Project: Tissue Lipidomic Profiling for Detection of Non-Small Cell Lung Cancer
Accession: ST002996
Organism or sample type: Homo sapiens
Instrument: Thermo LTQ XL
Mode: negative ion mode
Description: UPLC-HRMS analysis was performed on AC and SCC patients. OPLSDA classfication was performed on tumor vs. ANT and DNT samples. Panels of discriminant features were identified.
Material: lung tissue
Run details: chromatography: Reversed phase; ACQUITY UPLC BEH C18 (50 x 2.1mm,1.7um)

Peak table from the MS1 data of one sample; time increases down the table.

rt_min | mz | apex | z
10.50 | 891.5945 | 2.0e5 | -
10.50 | 884.6370 | 8.6e4 | 1
10.50 | 599.5274 | 7.9e4 | 1
10.50 | 123.0184 | 3.5e4 | -
10.50 | 122.0343 | 3.4e4 | -
10.51 | 677.5442 | 1.8e5 | -
10.51 | 856.6057 | 1.1e5 | -
10.51 | 755.5686 | 7.9e4 | -
10.51 | 151.9974 | 7.1e4 | -
10.51 | 137.0341 | 4.2e4 | -
10.51 | 184.0251 | 3.8e4 | -
10.51 | 170.0346 | 3.1e4 | -
10.53 | 121.0027 | 4.0e5 | -
10.53 | 139.9974 | 3.2e4 | -
10.53 | 171.0298 | 2.9e4 | -
10.55 | 940.6280 | 4.6e4 | -
10.55 | 911.5625 | 3.7e4 | -
10.55 | 146.0443 | 3.4e4 | -
10.57 | 888.6229 | 3.0e5 | 1
10.57 | 719.5406 | 1.0e5 | -
10.57 | 626.5490 | 6.4e4 | -
10.57 | 767.6060 | 3.5e4 | -
10.57 | 223.0098 | 3.3e4 | -
10.61 | 609.5565 | 5.0e5 | 1
10.61 | 176.9607 | 4.7e4 | -
10.61 | 891.6796 | 4.4e4 | -
10.61 | 572.4803 | 4.0e4 | -
10.61 | 223.1329 | 3.1e4 | -
10.61 | 782.5680 | 2.8e4 | -
10.63 | 718.5375 | 2.1e5 | -
10.63 | 741.5255 | 3.9e4 | -
10.63 | 792.6043 | 3.8e4 | -
10.63 | 103.0384 | 3.4e4 | -
10.63 | 125.8986 | 3.3e4 | -
10.65 | 136.9977 | 1.6e5 | -
10.67 | 121.0027 | 3.9e5 | -
10.67 | 706.5811 | 9.5e4 | -
10.67 | 169.0501 | 3.5e4 | -
10.67 | 140.0238 | 3.4e4 | -
10.69 | 820.5822 | 2.5e5 | 1
10.69 | 297.2427 | 5.7e4 | -
10.69 | 168.0036 | 3.0e4 | -
10.69 | 852.5755 | 2.8e4 | -
10.69 | 219.0144 | 2.8e4 | -
10.71 | 801.6220 | 3.8e4 | -
10.71 | 812.5794 | 3.3e4 | -
10.71 | 164.0339 | 3.3e4 | -
10.71 | 173.1169 | 3.2e4 | -
10.71 | 147.0287 | 3.0e4 | -
10.73 | 184.0139 | 3.9e4 | -
10.73 | 163.0386 | 3.8e4 | -
10.73 | 624.5559 | 3.0e4 | -
10.73 | 460.3296 | 2.8e4 | -
10.73 | 602.5278 | 2.8e4 | -
10.73 | 843.6288 | 2.8e4 | -
10.75 | 136.9977 | 1.9e5 | -
10.75 | 782.9589 | 5.3e4 | -
10.75 | 158.0345 | 4.7e4 | -
10.75 | 225.0117 | 3.5e4 | -
10.75 | 163.9067 | 2.8e4 | -
10.77 | 221.0302 | 3.2e4 | -
10.79 | 612.5560 | 1.3e5 | 1
10.79 | 800.6230 | 8.3e4 | -
10.79 | 186.1398 | 4.6e4 | -
10.79 | 817.6443 | 3.6e4 | -
10.79 | 299.9183 | 3.3e4 | -
10.81 | 197.0092 | 3.2e4 | -
10.83 | 730.5367 | 4.8e4 | -
10.83 | 126.0180 | 4.2e4 | -
10.83 | 917.6111 | 3.0e4 | -
10.83 | 140.0337 | 2.8e4 | -
10.85 | 134.0456 | 3.9e4 | -
10.85 | 325.2165 | 3.4e4 | -
10.85 | 226.0357 | 3.2e4 | -
10.87 | 770.9535 | 5.8e4 | -
10.87 | 147.0184 | 3.1e4 | -
10.89 | 868.6433 | 1.2e5 | -
10.89 | 744.4843 | 9.3e4 | -
10.89 | 852.6543 | 9.0e4 | 1
10.89 | 142.0494 | 3.5e4 | -
10.89 | 155.0347 | 3.1e4 | -
10.89 | 833.5205 | 3.0e4 | -
10.91 | 204.9559 | 6.5e4 | -
10.91 | 159.0015 | 3.8e4 | -
10.91 | 186.9966 | 2.9e4 | -
10.93 | 769.9502 | 1.4e5 | 2
10.93 | 109.9979 | 3.0e4 | -
10.95 | 892.6038 | 2.0e5 | -
10.95 | 869.6429 | 6.2e4 | -
10.95 | 234.0146 | 5.9e4 | -
10.95 | 109.0391 | 4.8e4 | -
10.95 | 826.6404 | 4.6e4 | 1
10.95 | 159.1012 | 3.7e4 | -
10.95 | 771.4548 | 3.2e4 | -
10.97 | 231.9307 | 4.9e5 | -
10.97 | 187.9406 | 3.1e5 | -
10.97 | 232.9307 | 5.4e4 | -
10.97 | 188.9406 | 4.2e4 | -
10.97 | 184.0251 | 2.9e4 | -
10.97 | 148.0501 | 2.9e4 | -
10.98 | 221.0304 | 3.1e4 | -
11.00 | 135.0184 | 5.9e4 | -
11.00 | 806.6446 | 5.7e4 | -
11.00 | 111.0071 | 4.4e4 | -
11.02 | 846.5999 | 8.8e4 | -
11.02 | 194.0194 | 4.0e4 | -
11.04 | 845.6653 | 1.6e5 | 1
11.04 | 816.4954 | 4.0e4 | -
11.04 | 248.9724 | 3.5e4 | -
11.04 | 171.0298 | 3.2e4 | -
11.04 | 816.5096 | 3.1e4 | -
11.04 | 229.1435 | 3.0e4 | -
11.04 | 239.0313 | 2.9e4 | -
11.06 | 249.1487 | 3.8e4 | -
11.06 | 741.5616 | 3.5e4 | -
11.06 | 168.0036 | 3.0e4 | -
11.08 | 829.5939 | 9.6e4 | -
11.08 | 135.0014 | 4.8e4 | -
11.08 | 381.2791 | 3.4e4 | -
11.08 | 177.0180 | 3.0e4 | -
11.08 | 199.0964 | 2.8e4 | -
11.10 | 960.0260 | 5.8e4 | 2
11.10 | 143.0698 | 4.2e4 | -
11.12 | 798.5921 | 3.8e4 | -
11.12 | 170.0094 | 3.8e4 | -
11.12 | 699.4954 | 2.8e4 | -
11.14 | 893.6081 | 1.1e5 | -
11.14 | 228.0152 | 4.6e4 | -
11.14 | 283.1907 | 2.8e4 | -
11.16 | 866.5902 | 4.9e5 | 1
11.16 | 858.6762 | 1.9e5 | -
11.16 | 714.6018 | 1.0e5 | 1
11.18 | 816.6091 | 2.1e5 | -
11.18 | 139.0055 | 1.1e5 | -
11.18 | 664.5876 | 7.3e4 | 1
11.18 | 762.9429 | 4.1e4 | -
11.18 | 731.5934 | 3.2e4 | -
11.18 | 663.5755 | 2.9e4 | -
11.20 | 704.5747 | 3.4e4 | -
11.22 | 803.5779 | 3.6e5 | -
11.22 | 959.5233 | 4.8e4 | -
11.22 | 122.0061 | 3.7e4 | -
11.24 | 785.9634 | 6.9e4 | 2
11.24 | 692.5437 | 3.7e4 | -
11.24 | 602.5277 | 2.9e4 | -
11.26 | 624.5562 | 1.2e5 | -
11.26 | 859.6801 | 7.1e4 | -
11.26 | 458.4206 | 4.8e4 | -
11.26 | 918.6204 | 4.7e4 | -
11.26 | 572.4802 | 4.6e4 | -
11.26 | 188.9928 | 2.8e4 | -
11.28 | 740.5588 | 8.2e4 | -
11.28 | 846.5637 | 6.6e4 | -
11.28 | 614.5272 | 5.4e4 | -
11.28 | 678.5942 | 2.8e4 | -
11.30 | 817.6405 | 4.9e5 | 1
11.30 | 532.9241 | 3.6e4 | -
11.30 | 156.0553 | 3.1e4 | -
11.32 | 625.5593 | 5.2e4 | -
11.32 | 878.6943 | 3.8e4 | -
11.34 | 145.0140 | 3.1e4 | -
11.34 | 460.3294 | 3.0e4 | -
11.34 | 179.0548 | 2.9e4 | -
11.34 | 650.4965 | 2.8e4 | -
11.35 | 693.5770 | 7.6e4 | 1
11.37 | 676.5876 | 2.4e5 | -
11.37 | 869.6752 | 1.8e5 | 1
11.37 | 209.0092 | 4.8e4 | -
11.37 | 709.6170 | 4.3e4 | -
11.37 | 641.5463 | 4.2e4 | -
11.37 | 745.5018 | 4.0e4 | -
11.37 | 725.6038 | 4.0e4 | 1
11.37 | 770.9541 | 3.7e4 | -
11.37 | 173.1169 | 3.1e4 | -
11.39 | 666.5590 | 8.0e4 | -
11.39 | 849.6684 | 7.8e4 | 1
11.39 | 698.5853 | 4.8e4 | 1
11.41 | 846.6224 | 8.2e4 | 1
11.41 | 667.5621 | 6.1e4 | 1
11.41 | 847.5650 | 3.6e4 | -
11.41 | 599.4994 | 3.0e4 | -
11.41 | 678.5283 | 3.0e4 | -
11.41 | 193.0857 | 2.9e4 | -
11.41 | 166.0139 | 2.8e4 | -
11.43 | 121.0027 | 4.1e5 | -
11.43 | 117.0541 | 3.2e4 | -
11.45 | 910.6531 | 4.9e4 | -
11.45 | 151.0386 | 3.3e4 | -
11.45 | 181.0505 | 2.9e4 | -
11.47 | 640.5430 | 3.9e4 | -
11.47 | 140.0238 | 2.8e4 | -
11.49 | 677.5908 | 8.9e4 | -
11.49 | 894.6586 | 8.0e4 | 1
11.49 | 911.6515 | 4.7e4 | -
11.49 | 776.5996 | 4.1e4 | -
11.51 | 792.6115 | 3.5e5 | -
11.51 | 650.5722 | 9.6e4 | -
11.51 | 901.7003 | 3.3e4 | -
11.51 | 288.0719 | 3.0e4 | -
11.51 | 149.9753 | 2.9e4 | -
